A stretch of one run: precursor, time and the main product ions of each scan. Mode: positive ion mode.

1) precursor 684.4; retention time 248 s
above 33% of base peak: m/z 358.9, 429.3
8-33%: m/z 341.2, 355.3
below 8%: m/z 269.1, 285.0, 325.1

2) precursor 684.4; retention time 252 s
above 33% of base peak: m/z 358.8, 429.2
8-33%: m/z 341.2, 355.3
below 8%: m/z 269.1, 285.1, 299.0, 325.2

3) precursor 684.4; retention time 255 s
above 33% of base peak: m/z 358.9, 429.2
8-33%: m/z 341.2, 355.3
below 8%: m/z 269.0, 298.9, 325.1, 342.9, 445.2

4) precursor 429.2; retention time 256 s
above 33% of base peak: m/z 359.1
8-33%: m/z 341.1, 358.3
below 8%: m/z 343.2

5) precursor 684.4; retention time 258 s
above 33% of base peak: m/z 359.0, 429.2
8-33%: m/z 341.1, 355.2
below 8%: m/z 269.0, 285.1, 298.9, 325.1, 342.8, 358.4

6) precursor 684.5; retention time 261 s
above 33% of base peak: m/z 359.0, 429.2
8-33%: m/z 341.1, 355.2
below 8%: m/z 269.1, 285.1, 325.1, 358.4

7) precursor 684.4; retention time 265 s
above 33% of base peak: m/z 358.9, 429.2
8-33%: m/z 341.1, 355.2
below 8%: m/z 269.1, 285.1, 325.1, 445.3

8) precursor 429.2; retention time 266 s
above 33% of base peak: m/z 359.0
8-33%: m/z 341.1, 358.4
below 8%: m/z 343.2

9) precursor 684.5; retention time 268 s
above 33% of base peak: m/z 358.9, 429.2
8-33%: m/z 341.2, 355.3
below 8%: m/z 269.1, 285.0, 299.0, 325.2, 343.0, 358.3

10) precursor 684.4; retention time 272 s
above 33% of base peak: m/z 358.9, 429.2
8-33%: m/z 341.2, 355.2
below 8%: m/z 269.1, 285.1, 325.1, 343.0, 445.2

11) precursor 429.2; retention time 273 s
above 33% of base peak: m/z 358.9
8-33%: m/z 341.2, 358.3
below 8%: m/z 343.2

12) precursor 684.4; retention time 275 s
above 33% of base peak: m/z 358.9, 429.2
8-33%: m/z 341.2, 355.3
below 8%: m/z 269.1, 285.1, 325.1, 342.9, 358.2

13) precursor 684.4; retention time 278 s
above 33% of base peak: m/z 358.9, 429.2
8-33%: m/z 341.1, 355.3
below 8%: m/z 269.1, 325.2, 343.1, 445.2

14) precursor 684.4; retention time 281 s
above 33% of base peak: m/z 359.0, 429.3
8-33%: m/z 341.1, 355.3
below 8%: m/z 269.1, 285.0, 325.2, 343.0, 358.3

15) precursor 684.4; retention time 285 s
above 33% of base peak: m/z 358.9, 429.3
8-33%: m/z 341.2, 355.2
below 8%: m/z 269.1, 285.1, 325.1

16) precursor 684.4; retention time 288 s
above 33% of base peak: m/z 358.9, 429.2
8-33%: m/z 341.2, 355.3
below 8%: m/z 269.1, 285.1, 298.9, 325.1, 343.0, 445.3

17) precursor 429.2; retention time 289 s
above 33% of base peak: m/z 358.9
8-33%: m/z 341.2, 358.3
below 8%: m/z 343.0

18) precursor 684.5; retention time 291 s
above 33% of base peak: m/z 358.9, 429.3
8-33%: m/z 341.1, 355.3
below 8%: m/z 269.0, 325.1

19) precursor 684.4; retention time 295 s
above 33% of base peak: m/z 359.1, 429.3
8-33%: m/z 355.3, 358.5
below 8%: m/z 269.2, 285.1, 325.2, 341.2, 342.9, 445.2

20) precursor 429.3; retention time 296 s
above 33% of base peak: m/z 358.9
8-33%: m/z 341.2, 358.3
below 8%: m/z 343.2

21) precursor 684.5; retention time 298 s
above 33% of base peak: m/z 359.0, 429.3
8-33%: m/z 341.2, 355.3, 358.4
below 8%: m/z 269.1, 285.0, 325.2

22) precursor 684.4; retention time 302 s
above 33% of base peak: m/z 359.1, 429.2
8-33%: m/z 341.2, 355.3
below 8%: m/z 269.1, 285.0, 298.9, 325.1, 343.0, 358.4

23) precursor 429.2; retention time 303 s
above 33% of base peak: m/z 358.5, 359.1
8-33%: m/z 341.1
below 8%: m/z 343.2

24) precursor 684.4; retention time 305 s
above 33% of base peak: m/z 358.9, 429.2
8-33%: m/z 341.2, 355.3
below 8%: m/z 269.1, 285.1, 325.2, 343.1

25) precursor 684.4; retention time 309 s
above 33% of base peak: m/z 358.9, 429.2
8-33%: m/z 341.1, 355.2
below 8%: m/z 269.1, 285.0, 325.2, 358.2

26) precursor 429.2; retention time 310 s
above 33% of base peak: m/z 358.9
8-33%: m/z 341.2, 358.3
below 8%: m/z 343.2

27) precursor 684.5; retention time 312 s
above 33% of base peak: m/z 359.0, 429.2
8-33%: m/z 341.2, 355.2
below 8%: m/z 269.1, 285.1, 325.2, 342.7, 358.3, 445.2

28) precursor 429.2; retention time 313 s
above 33% of base peak: m/z 359.1
8-33%: m/z 341.1, 358.5
below 8%: m/z 343.2

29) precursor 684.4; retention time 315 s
above 33% of base peak: m/z 359.0, 429.2
8-33%: m/z 341.2, 355.3, 358.4
below 8%: m/z 269.1, 285.1, 325.2, 342.9, 445.3

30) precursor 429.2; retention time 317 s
above 33% of base peak: m/z 359.0
8-33%: m/z 341.1, 358.4
below 8%: m/z 343.2

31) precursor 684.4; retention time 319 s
above 33% of base peak: m/z 359.0, 429.2
8-33%: m/z 341.2, 355.2
below 8%: m/z 269.1, 285.1, 325.1, 358.3

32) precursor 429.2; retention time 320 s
above 33% of base peak: m/z 359.0
8-33%: m/z 341.1, 358.3
below 8%: m/z 343.2

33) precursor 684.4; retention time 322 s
above 33% of base peak: m/z 359.0, 429.3
8-33%: m/z 341.2, 355.2
below 8%: m/z 269.1, 285.1, 325.2, 342.9, 358.3, 445.4

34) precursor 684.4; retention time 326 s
above 33% of base peak: m/z 359.1, 429.3
8-33%: m/z 341.2, 355.3, 358.5
below 8%: m/z 269.1, 285.1, 299.0, 325.1, 343.0

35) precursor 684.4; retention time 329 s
above 33% of base peak: m/z 358.9, 429.2
8-33%: m/z 341.1, 355.2
below 8%: m/z 269.1, 285.1, 299.1, 325.2, 445.2

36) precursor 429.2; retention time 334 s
above 33% of base peak: m/z 359.1
8-33%: m/z 341.2, 358.4

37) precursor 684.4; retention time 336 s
above 33% of base peak: m/z 359.0, 429.2
8-33%: m/z 341.1, 355.2
below 8%: m/z 269.1, 285.1, 299.0, 325.1, 343.1, 358.3

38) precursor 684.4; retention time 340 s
above 33% of base peak: m/z 359.0, 429.2
8-33%: m/z 341.2, 355.2
below 8%: m/z 269.1, 285.0, 325.2, 342.9, 358.3, 445.3

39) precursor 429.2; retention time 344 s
above 33% of base peak: m/z 359.1
8-33%: m/z 341.2, 358.4

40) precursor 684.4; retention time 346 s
above 33% of base peak: m/z 358.9, 429.2
8-33%: m/z 341.2, 355.2
below 8%: m/z 269.1, 285.1, 325.1, 342.9

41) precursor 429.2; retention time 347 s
above 33% of base peak: m/z 359.0
8-33%: m/z 341.1, 358.4
below 8%: m/z 343.1

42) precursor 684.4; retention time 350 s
above 33% of base peak: m/z 358.9, 429.2
8-33%: m/z 341.2, 355.3
below 8%: m/z 269.1, 325.2

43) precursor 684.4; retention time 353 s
above 33% of base peak: m/z 358.9, 429.3
8-33%: m/z 341.2, 355.3
below 8%: m/z 269.0, 325.2, 343.0

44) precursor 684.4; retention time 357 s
above 33% of base peak: m/z 359.0, 429.2
8-33%: m/z 341.1, 355.2
below 8%: m/z 269.1, 325.1, 343.0, 358.3

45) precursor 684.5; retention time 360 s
above 33% of base peak: m/z 358.9, 429.3
8-33%: m/z 341.1, 355.2
below 8%: m/z 269.1, 285.1, 325.1, 343.0, 445.2

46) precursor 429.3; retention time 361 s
above 33% of base peak: m/z 358.9
8-33%: m/z 341.2, 358.3
below 8%: m/z 343.2

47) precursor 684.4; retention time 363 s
above 33% of base peak: m/z 359.0, 429.3
8-33%: m/z 341.1, 355.3
below 8%: m/z 269.1, 285.1, 299.0, 325.1, 342.9, 358.3, 445.2

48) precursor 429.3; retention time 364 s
above 33% of base peak: m/z 359.0
8-33%: m/z 341.1, 358.2
below 8%: m/z 343.1

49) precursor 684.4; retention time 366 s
above 33% of base peak: m/z 358.9, 429.2
8-33%: m/z 341.2, 355.3
below 8%: m/z 269.1, 285.1, 299.0, 325.1, 342.9, 358.3

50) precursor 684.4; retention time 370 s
above 33% of base peak: m/z 359.1, 429.2
8-33%: m/z 341.2, 355.2, 358.5
below 8%: m/z 269.1, 325.2, 343.2, 445.2

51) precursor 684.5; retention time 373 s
above 33% of base peak: m/z 359.0, 429.3
8-33%: m/z 341.2, 355.2
below 8%: m/z 269.0, 325.1, 343.0, 358.4

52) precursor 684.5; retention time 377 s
above 33% of base peak: m/z 358.9, 429.2
8-33%: m/z 341.1, 355.2
below 8%: m/z 269.1, 285.0, 325.0, 343.0, 445.3

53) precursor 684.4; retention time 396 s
above 33% of base peak: m/z 359.0, 429.3
8-33%: m/z 341.2, 355.3
below 8%: m/z 269.0, 285.1, 325.2, 343.0, 358.4, 445.4

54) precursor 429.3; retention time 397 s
above 33% of base peak: m/z 359.0
8-33%: m/z 341.2, 358.4
below 8%: m/z 343.1

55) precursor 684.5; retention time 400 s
above 33% of base peak: m/z 358.9, 429.2
8-33%: m/z 341.1, 355.3
below 8%: m/z 269.0, 285.1, 299.0, 325.2, 342.8

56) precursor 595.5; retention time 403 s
above 33% of base peak: m/z 457.4, 577.4
8-33%: m/z 475.3, 511.4, 529.4, 541.4, 559.4
below 8%: m/z 481.4, 499.4, 523.5

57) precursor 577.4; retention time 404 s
above 33% of base peak: m/z 457.4, 529.3, 559.4
8-33%: m/z 481.4, 499.4, 511.3, 523.4, 541.5
below 8%: m/z 379.3, 409.3, 421.4, 427.4, 439.4

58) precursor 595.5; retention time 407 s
above 33% of base peak: m/z 457.3, 577.4
8-33%: m/z 433.3, 475.4, 511.4, 529.5, 541.4, 559.5
below 8%: m/z 481.4, 499.4, 523.5

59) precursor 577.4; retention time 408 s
above 33% of base peak: m/z 457.4, 529.4, 559.4
8-33%: m/z 481.5, 499.3, 511.4, 523.4, 541.4
below 8%: m/z 379.3, 409.4, 421.4, 439.3, 445.4

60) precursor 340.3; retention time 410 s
above 33% of base peak: m/z 305.1
8-33%: m/z 231.1, 249.0, 287.1
below 8%: m/z 127.0

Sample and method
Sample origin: Cudrania tricuspidata
Acquired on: LCQ Fleet
Preparation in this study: Fruit extract; LC-MS/MS on LCQ Fleet ion trap, 25 min run, mass range 50-1500.
Material: fruit extract
Method: LCQ Fleet ion trap, MS/MS, 25 min, m/z 50-1500
Project: Cudrania fruits extract
Keywords: Cudrania
